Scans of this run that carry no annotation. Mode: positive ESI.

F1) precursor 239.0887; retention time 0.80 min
(89.0607;130)
(103.0391;121)
(111.8886;97)
(136.0781;97)
(151.0962;106)
(170.9381;112)
(179.0681;64)
(196.9265;97)
(211.9720;52)
(214.0273;142)
(230.1267;73)
(239.0875;1000)

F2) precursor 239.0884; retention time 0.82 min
(95.0848;106)
(105.0411;95)
(162.8967;109)
(163.0782;112)
(164.9105;81)
(168.9437;115)
(171.9316;53)
(186.9356;98)
(188.9250;78)
(203.1154;159)
(203.8785;115)
(215.9217;162)
(232.9372;115)
(239.0859;1000)

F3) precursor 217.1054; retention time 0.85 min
(83.0510;119)
(111.0419;207)
(113.0571;91)
(129.0535;111)
(133.9236;114)
(144.0771;62)
(149.9395;98)
(153.9237;114)
(173.0762;311)
(174.1770;93)
(176.9915;127)
(179.1379;70)
(188.0677;57)
(210.0125;65)
(217.1017;1000)

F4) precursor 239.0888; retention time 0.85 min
(127.0217;100)
(145.9796;78)
(153.0003;61)
(169.9308;149)
(179.9174;95)
(186.9376;88)
(188.9238;59)
(195.0736;59)
(198.9236;56)
(214.9289;108)
(220.9337;76)
(232.9472;73)
(233.9321;39)
(239.0911;1000)

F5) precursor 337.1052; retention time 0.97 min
(168.9790;111)
(201.9014;92)
(203.1268;82)
(224.1244;82)
(226.9653;108)
(253.0637;114)
(256.0589;95)
(265.0020;108)
(273.2500;89)
(276.8774;117)
(277.2456;101)
(289.8770;190)
(307.1422;114)
(308.9473;85)
(312.8666;101)
(327.1746;104)
(335.1702;155)
(337.1063;1000)

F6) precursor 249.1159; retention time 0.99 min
(105.0439;136)
(143.0024;85)
(157.9780;122)
(163.0313;99)
(177.1032;79)
(179.0001;161)
(182.9163;76)
(212.1364;59)
(222.0129;88)
(224.9482;82)
(227.9622;116)
(246.0384;91)
(249.1141;1000)

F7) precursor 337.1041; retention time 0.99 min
(83.0758;90)
(153.0708;119)
(160.9901;96)
(183.1685;90)
(190.0431;82)
(207.0622;116)
(215.1457;99)
(228.0749;88)
(245.0396;102)
(270.1112;138)
(281.0061;85)
(286.0705;96)
(291.0376;116)
(312.8636;82)
(314.8994;133)
(321.8317;99)
(334.9173;138)
(337.1035;1000)

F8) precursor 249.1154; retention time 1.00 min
(124.0902;72)
(129.8914;85)
(160.0590;80)
(160.9219;54)
(161.0563;116)
(167.0535;131)
(175.0693;85)
(191.0713;41)
(205.0296;93)
(207.0570;90)
(215.0275;64)
(219.0804;82)
(224.9310;101)
(226.0697;67)
(231.0479;57)
(249.1187;1000)

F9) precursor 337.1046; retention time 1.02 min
(121.0485;186)
(152.9979;97)
(163.0265;91)
(168.0519;141)
(173.9939;72)
(213.1634;105)
(216.9435;72)
(289.8784;72)
(295.0002;172)
(298.9189;105)
(303.8793;97)
(307.1483;75)
(312.1243;111)
(315.1343;78)
(319.0385;94)
(330.0557;100)
(335.2305;108)
(337.1027;1000)

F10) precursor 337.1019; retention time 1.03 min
(89.0534;80)
(90.9456;82)
(111.1007;91)
(113.9595;85)
(128.0614;80)
(179.0524;88)
(191.0130;85)
(203.0018;102)
(217.0688;119)
(220.0588;88)
(227.0520;94)
(228.1047;77)
(277.1614;116)
(306.8624;91)
(314.2278;94)
(332.1462;94)
(335.2870;80)
(337.1026;1000)

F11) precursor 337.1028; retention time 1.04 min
(132.9542;58)
(133.0812;61)
(152.9993;114)
(189.0342;53)
(201.9825;61)
(204.8861;94)
(233.0104;86)
(242.9417;76)
(247.0136;165)
(250.0890;114)
(256.2285;71)
(257.0712;76)
(257.8783;53)
(271.8394;114)
(298.1302;89)
(313.2021;58)
(333.7783;48)
(337.1017;1000)

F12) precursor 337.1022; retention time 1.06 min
(95.0869;135)
(135.0422;188)
(149.0016;89)
(151.0239;89)
(171.9093;92)
(178.0023;135)
(183.0541;170)
(184.0583;167)
(184.1317;99)
(189.0549;124)
(224.1240;103)
(236.9353;96)
(237.0173;103)
(308.8568;131)
(322.1219;96)
(331.2134;199)
(335.2092;113)
(337.1006;1000)

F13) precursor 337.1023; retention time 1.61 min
(85.1018;101)
(90.8982;79)
(95.0194;104)
(115.9823;104)
(121.0652;73)
(151.9866;73)
(194.0782;96)
(205.8961;87)
(229.2164;90)
(238.8811;90)
(251.0778;118)
(259.0117;81)
(263.9123;79)
(317.3616;135)
(333.9034;76)
(335.1310;101)
(335.1703;76)
(337.1028;1000)

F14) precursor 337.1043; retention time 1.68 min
(97.9934;94)
(103.0278;83)
(117.0724;109)
(171.1457;120)
(194.0386;76)
(197.9956;76)
(221.1119;68)
(241.8525;87)
(246.0082;78)
(250.0454;120)
(271.0310;106)
(289.8819;71)
(300.9087;85)
(313.0178;106)
(321.0014;80)
(330.8394;68)
(335.2321;141)
(337.1068;1000)

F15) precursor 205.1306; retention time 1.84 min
(74.9508;69)
(105.9318;105)
(150.9821;79)
(159.0284;66)
(163.9386;31)
(178.1194;371)
(180.9684;64)
(181.9503;51)
(192.9100;102)
(205.1315;1000)

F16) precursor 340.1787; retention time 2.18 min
(87.0430;68)
(89.0567;77)
(100.0735;32)
(133.0849;81)
(134.9702;45)
(151.0352;43)
(155.0975;27)
(165.0517;42)
(181.0425;26)
(217.1575;31)
(282.9549;32)
(283.1743;27)
(297.1267;32)
(306.8737;29)
(338.1000;67)
(338.1699;43)
(338.6522;51)
(340.1784;1000)

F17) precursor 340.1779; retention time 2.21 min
(80.0543;47)
(89.0575;127)
(131.0561;54)
(133.0820;150)
(144.0719;47)
(147.0131;63)
(155.1044;79)
(162.0410;50)
(177.1072;86)
(185.0718;51)
(204.9965;56)
(251.0797;54)
(297.0676;60)
(317.3179;56)
(335.3789;71)
(338.1030;77)
(338.1713;89)
(340.1789;1000)

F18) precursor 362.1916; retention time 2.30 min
(80.0590;85)
(89.0587;175)
(111.0719;66)
(133.0868;184)
(134.0918;65)
(152.0615;51)
(177.1122;87)
(189.0524;68)
(230.0218;63)
(230.0716;49)
(253.0767;58)
(267.0524;58)
(272.1272;75)
(296.8833;70)
(338.2106;53)
(349.0755;60)
(360.1704;63)
(362.1894;1000)

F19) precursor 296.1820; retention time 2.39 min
(80.0537;800)
(89.0585;1000)
(102.0666;400)
(111.0714;126)
(124.0835;291)
(132.0831;140)
(133.0836;600)
(146.0745;123)
(147.0711;119)
(177.1099;389)
(181.0368;119)
(197.0277;147)
(205.0715;140)
(215.0767;133)
(235.8632;126)
(247.1246;130)
(259.9035;137)
(285.0679;126)

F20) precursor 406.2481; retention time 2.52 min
(80.0528;65)
(87.0433;47)
(89.0594;1000)
(102.0673;127)
(107.0690;37)
(111.0751;69)
(124.0834;94)
(131.0685;61)
(133.0850;630)
(134.0887;58)
(144.0743;47)
(155.0994;49)
(164.1055;45)
(166.0878;54)
(168.1025;36)
(177.1122;129)
(221.1346;38)
(403.7134;125)

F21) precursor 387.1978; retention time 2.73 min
(87.0446;114)
(93.0724;219)
(123.0749;128)
(131.0842;142)
(137.0937;105)
(149.0937;202)
(149.1288;125)
(177.0517;111)
(201.1075;125)
(246.1121;108)
(287.1351;105)
(309.1964;128)
(363.2488;114)
(368.2924;99)
(385.1816;182)
(385.2143;151)
(385.3459;136)
(387.2006;1000)

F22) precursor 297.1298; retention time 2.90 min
(81.0676;100)
(95.0826;91)
(107.0894;71)
(158.0102;79)
(182.0444;71)
(202.1076;98)
(215.1250;85)
(235.1340;89)
(237.1084;239)
(239.1316;66)
(249.1319;102)
(257.2468;66)
(271.1459;68)
(280.1869;68)
(295.0952;75)
(295.1517;222)
(295.2361;100)
(297.1336;1000)

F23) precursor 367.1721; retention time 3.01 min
(94.0714;41)
(107.0833;134)
(119.0924;56)
(121.1033;56)
(123.0847;45)
(131.0507;46)
(147.1139;98)
(151.0417;53)
(225.1474;202)
(247.0892;91)
(293.1497;64)
(305.1757;58)
(307.1526;522)
(308.1586;45)
(328.1222;51)
(349.2065;45)
(365.1595;102)
(367.1730;1000)

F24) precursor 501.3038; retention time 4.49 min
(227.1998;9)
(228.2046;6)
(229.2071;5)
(261.1306;12)
(275.1081;21)
(301.1241;8)
(319.1360;103)
(320.1395;14)
(443.2988;56)
(444.2970;12)
(457.2753;8)
(501.3036;1000)

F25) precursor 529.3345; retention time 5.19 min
(87.0450;9)
(163.1491;7)
(175.1512;7)
(177.1140;8)
(217.1928;7)
(261.1353;7)
(275.1147;9)
(287.2726;11)
(299.2579;6)
(301.1194;7)
(319.1348;102)
(320.1370;15)
(471.3255;65)
(472.3363;24)
(485.3134;10)
(501.3036;8)
(527.3857;9)
(529.3345;1000)

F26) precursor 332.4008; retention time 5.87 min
(91.0729;301)
(92.0755;21)
(109.1258;8)
(121.1279;12)
(153.1007;7)
(154.0984;6)
(161.1690;8)
(182.8293;9)
(194.1230;24)
(207.0894;6)
(208.1830;8)
(224.1748;45)
(243.1620;7)
(272.2952;7)
(273.2018;9)
(283.7641;7)
(311.1184;7)
(332.3998;1000)

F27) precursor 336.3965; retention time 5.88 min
(109.1479;14)
(119.1350;11)
(136.1707;10)
(137.1538;11)
(150.1557;68)
(152.1719;45)
(153.1433;9)
(194.1619;63)
(195.1705;88)
(196.1771;12)
(224.2226;739)
(225.2286;87)
(336.3968;1000)

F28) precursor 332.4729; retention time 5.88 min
(91.0921;1000)
(92.0963;21)
(107.1051;13)
(115.1263;11)
(119.1317;12)
(136.1701;15)
(150.1564;17)
(154.1509;16)
(175.2208;10)
(190.1965;20)
(194.1682;17)
(194.1922;17)
(224.1934;13)
(224.2238;126)
(240.0360;13)
(246.1169;18)
(324.7577;16)

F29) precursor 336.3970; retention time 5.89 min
(91.0911;14)
(95.1262;9)
(109.1503;16)
(115.1234;28)
(117.1186;16)
(136.1384;10)
(136.1677;16)
(137.1559;13)
(150.1551;112)
(152.1710;57)
(164.1798;10)
(194.1657;76)
(195.1718;126)
(196.1725;12)
(209.1942;17)
(224.2236;860)
(225.2282;91)
(336.3971;1000)

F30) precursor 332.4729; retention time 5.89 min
(74.9097;13)
(79.0849;22)
(83.1186;13)
(85.0996;10)
(91.0923;1000)
(92.0973;91)
(94.1109;16)
(131.1418;17)
(136.1722;21)
(145.1635;19)
(149.1815;12)
(194.1445;16)
(194.1692;13)
(195.1714;26)
(224.2248;90)
(280.3234;17)
(323.7037;17)

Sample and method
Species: Homo sapiens
Acquired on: maXis
This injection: material: feces (swab extract); extract: 90% ethanol
Data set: AMG 500 09202016
